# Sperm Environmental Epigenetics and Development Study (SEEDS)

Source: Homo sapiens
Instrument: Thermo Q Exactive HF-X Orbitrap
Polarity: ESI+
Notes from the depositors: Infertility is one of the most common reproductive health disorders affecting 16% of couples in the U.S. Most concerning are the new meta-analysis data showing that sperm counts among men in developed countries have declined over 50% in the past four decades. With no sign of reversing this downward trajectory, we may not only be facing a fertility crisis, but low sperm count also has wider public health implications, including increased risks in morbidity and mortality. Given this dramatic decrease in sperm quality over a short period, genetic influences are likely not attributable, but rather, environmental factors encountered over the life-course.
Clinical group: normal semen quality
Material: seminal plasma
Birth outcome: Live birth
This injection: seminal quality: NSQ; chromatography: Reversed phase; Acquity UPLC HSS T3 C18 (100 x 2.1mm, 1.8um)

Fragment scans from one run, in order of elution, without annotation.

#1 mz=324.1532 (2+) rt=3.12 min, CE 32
#Mass;abundance
70.065;13
71.230;9
72.081;25
84.044;12
88.040;19
102.055;13
127.087;13
130.052;13
142.086;13
148.061;14
157.109;12
187.108;100
215.104;10
286.153;9
415.197;11
433.203;75
434.211;13
449.152;11

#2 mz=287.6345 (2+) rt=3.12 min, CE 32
#Mass;abundance
70.065;37
84.081;12
85.028;10
90.032;10
110.071;49
110.097;17
116.070;10
136.076;100
152.591;41
165.054;20
166.589;11
182.081;19
195.113;22
257.126;55
257.628;13
302.809;11
304.177;17
332.176;19

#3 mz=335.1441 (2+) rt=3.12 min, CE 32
#Mass;abundance
65.827;8
70.065;15
72.081;11
75.010;9
84.044;15
84.081;11
86.096;21
110.072;100
112.088;11
115.086;10
130.066;8
187.108;13
278.134;18
278.641;8
299.202;14
317.217;11
532.271;16
647.303;18

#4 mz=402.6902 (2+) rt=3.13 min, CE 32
#Mass;abundance
72.081;54
84.044;100
84.081;33
101.071;17
102.055;73
129.102;56
130.050;54
130.085;22
147.113;46
257.160;21
258.145;64
259.092;28
275.171;27
320.649;19
355.160;40
394.174;18
402.690;33
546.288;36

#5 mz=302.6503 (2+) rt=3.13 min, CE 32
#Mass;abundance
55.054;10
70.065;14
72.081;100
84.044;38
102.055;31
115.087;20
130.050;22
132.077;8
148.060;22
229.128;8
241.081;12
259.091;22
302.651;9
311.173;35
328.201;14
457.238;9
487.213;13
505.221;26

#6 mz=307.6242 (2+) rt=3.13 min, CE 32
#Mass;abundance
69.070;9
86.096;100
87.100;4
110.072;47
156.077;5
164.082;7
244.118;3
253.093;9
262.131;3
271.104;17
272.110;5
290.124;4
340.126;4
368.119;7
386.130;6
483.147;4
501.159;26
502.163;5

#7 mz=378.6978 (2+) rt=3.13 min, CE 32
#Mass;abundance
74.060;54
84.044;23
84.081;15
102.055;14
110.071;46
129.102;47
140.071;20
156.077;100
168.065;13
185.092;12
203.103;53
231.097;27
240.135;11
269.160;16
319.169;13
369.693;12
378.698;71
526.298;20

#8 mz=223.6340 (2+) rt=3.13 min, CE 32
#Mass;abundance
56.257;4
56.264;4
73.047;4
129.102;6
191.003;5
204.962;3
207.032;97
208.033;21
209.012;29
210.013;7
226.043;100
226.119;3
227.022;38
228.022;8

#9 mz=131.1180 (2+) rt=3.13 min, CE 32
#Mass;abundance
54.947;6
55.935;3
69.070;4
70.942;6
72.957;4
84.960;44
85.048;3
86.096;100
86.973;3
88.076;7
88.952;8
99.935;5
102.081;4
102.969;15
116.947;5
117.946;7
120.979;4
131.118;96

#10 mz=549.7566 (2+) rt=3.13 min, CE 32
#Mass;abundance
84.045;6
84.081;27
129.082;6
129.102;71
136.076;51
146.061;6
240.134;8
251.102;53
262.141;9
279.098;7
410.710;9
492.246;22
492.749;6
535.274;9
540.753;7
549.756;100
687.372;6
820.399;7

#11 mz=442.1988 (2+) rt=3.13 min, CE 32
#Mass;abundance
84.045;9
86.096;100
101.071;8
110.071;25
129.066;6
133.061;15
156.077;34
183.113;5
198.087;5
226.083;5
229.117;8
244.093;16
249.099;7
267.110;9
385.657;6
442.199;31
527.223;13
770.310;14

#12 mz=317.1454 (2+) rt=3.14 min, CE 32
#Mass;abundance
70.066;4
86.096;100
87.100;5
112.088;4
116.071;3
158.093;6
175.120;25
183.113;7
185.056;3
201.124;10
229.118;6
273.120;4
290.147;36
291.148;4
317.141;11
405.175;21
520.203;26
521.204;4

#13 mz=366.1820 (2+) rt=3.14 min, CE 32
#Mass;abundance
56.228;16
70.065;17
84.044;24
84.081;47
110.072;27
112.841;16
126.056;21
129.103;81
136.076;56
138.055;100
140.069;27
168.067;47
186.079;15
204.088;33
215.549;23
251.105;35
302.788;20
410.711;16

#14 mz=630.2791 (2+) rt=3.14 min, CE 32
#Mass;abundance
101.071;9
110.072;14
129.102;42
157.098;11
185.093;6
186.125;11
204.134;5
261.157;7
370.207;9
428.181;10
445.244;11
532.270;10
621.285;6
621.773;7
630.280;100
704.316;6
728.281;4
815.321;5

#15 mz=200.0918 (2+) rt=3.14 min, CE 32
#Mass;abundance
72.081;10
84.081;11
84.960;15
110.073;10
130.066;10
140.066;10
144.103;11
154.062;14
154.160;22
157.043;10
159.013;9
172.095;30
178.045;16
183.912;100
185.969;14
200.093;21
201.923;40
217.955;13

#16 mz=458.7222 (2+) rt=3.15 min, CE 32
#Mass;abundance
68.276;8
70.065;84
70.699;6
72.081;26
84.045;15
84.081;30
101.071;13
102.055;10
110.072;15
129.103;70
159.078;11
239.153;13
240.137;13
415.266;11
428.027;9
458.724;100
633.949;7
655.309;9

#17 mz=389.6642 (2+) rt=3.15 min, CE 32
#Mass;abundance
56.050;16
60.045;10
84.045;100
84.081;46
88.039;19
101.072;12
104.053;25
106.050;22
110.072;58
129.102;63
181.061;25
195.089;14
199.072;10
227.067;12
384.665;10
394.180;13
437.194;24
437.531;9

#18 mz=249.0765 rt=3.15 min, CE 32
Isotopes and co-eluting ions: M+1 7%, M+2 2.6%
#Mass;abundance
213.055;1
231.066;5
249.076;100

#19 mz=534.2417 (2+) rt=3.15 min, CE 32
#Mass;abundance
84.044;22
84.081;21
101.071;12
110.071;28
129.102;36
195.076;6
213.087;4
218.150;8
240.141;4
241.082;10
369.141;7
433.238;4
498.727;4
525.237;6
525.733;8
534.242;100
635.246;5
850.344;5

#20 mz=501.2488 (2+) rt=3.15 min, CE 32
#Mass;abundance
84.044;9
84.081;23
102.055;18
110.071;5
129.102;30
130.086;5
140.071;9
147.114;5
185.093;5
186.122;3
204.135;13
213.086;3
240.135;5
315.168;5
403.227;6
492.245;3
501.251;100
531.334;4

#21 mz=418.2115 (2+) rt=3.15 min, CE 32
#Mass;abundance
60.045;49
72.081;43
76.040;8
84.044;7
84.081;35
129.102;16
145.062;7
147.077;7
163.071;100
163.103;5
175.121;5
269.636;7
380.696;11
418.207;11
556.274;7
574.287;7
655.334;5
673.343;17

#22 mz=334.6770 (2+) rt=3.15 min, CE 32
#Mass;abundance
70.065;5
83.061;4
86.097;4
93.045;4
110.071;100
111.075;4
112.087;4
155.093;6
175.120;8
260.617;5
278.135;31
278.637;7
288.203;6
317.156;7
334.677;54
403.231;5
418.203;9
531.288;12

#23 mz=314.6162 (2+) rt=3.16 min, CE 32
#Mass;abundance
72.081;10
74.060;9
84.044;26
101.071;13
110.071;11
120.066;14
124.087;11
168.076;11
185.102;14
241.087;16
264.092;10
269.160;100
270.166;12
282.050;10
283.612;13
300.062;34
301.057;21
314.615;54

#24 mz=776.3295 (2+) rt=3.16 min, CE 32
#Mass;abundance
110.072;27
129.102;29
167.091;5
178.001;4
195.088;9
209.902;4
225.102;5
286.140;4
365.181;9
594.737;4
658.773;6
723.807;9
767.321;10
767.826;7
776.332;100

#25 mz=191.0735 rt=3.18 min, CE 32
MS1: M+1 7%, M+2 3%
#Mass;abundance
71.049;100
78.985;32
96.995;72
108.995;41
111.011;50
116.963;11
119.016;18
123.011;11
131.016;78
133.032;67
137.027;39
144.958;30
145.966;13
149.027;49
159.047;50
162.968;17
173.063;12
177.957;11

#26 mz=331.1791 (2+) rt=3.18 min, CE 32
#Mass;abundance
84.044;6
84.081;9
86.096;65
129.102;32
130.050;8
143.118;100
144.121;6
147.076;6
171.113;16
216.134;13
241.082;7
258.107;13
276.119;5
322.173;9
327.165;5
345.177;11
491.246;33
492.245;7

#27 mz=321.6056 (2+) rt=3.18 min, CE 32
#Mass;abundance
72.081;12
84.044;39
86.096;23
102.055;35
130.050;15
141.066;21
159.076;21
206.063;36
228.573;29
234.573;29
257.576;19
299.095;61
299.596;12
304.086;14
313.093;47
313.597;9
321.606;100
456.138;10

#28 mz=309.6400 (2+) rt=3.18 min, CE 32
#Mass;abundance
70.065;19
84.044;100
85.029;18
86.096;74
88.039;17
101.071;16
102.055;33
126.055;12
130.050;52
133.061;24
147.076;20
213.123;54
244.093;26
246.608;45
342.095;14
357.176;12
359.118;19
472.206;14

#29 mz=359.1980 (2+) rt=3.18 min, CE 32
#Mass;abundance
70.065;10
71.049;3
84.045;10
86.096;14
102.055;5
112.087;4
175.119;4
284.646;5
287.178;5
288.201;4
293.650;19
294.150;7
302.657;28
303.158;7
341.187;6
350.193;47
350.691;16
359.198;100

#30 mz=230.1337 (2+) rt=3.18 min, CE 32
#Mass;abundance
129.069;2
130.066;3
132.081;4
156.081;29
157.087;3
158.097;15
160.076;34
168.081;26
170.060;100
183.067;6
184.076;47
186.089;4
188.070;5
202.086;35
212.071;29
230.134;65
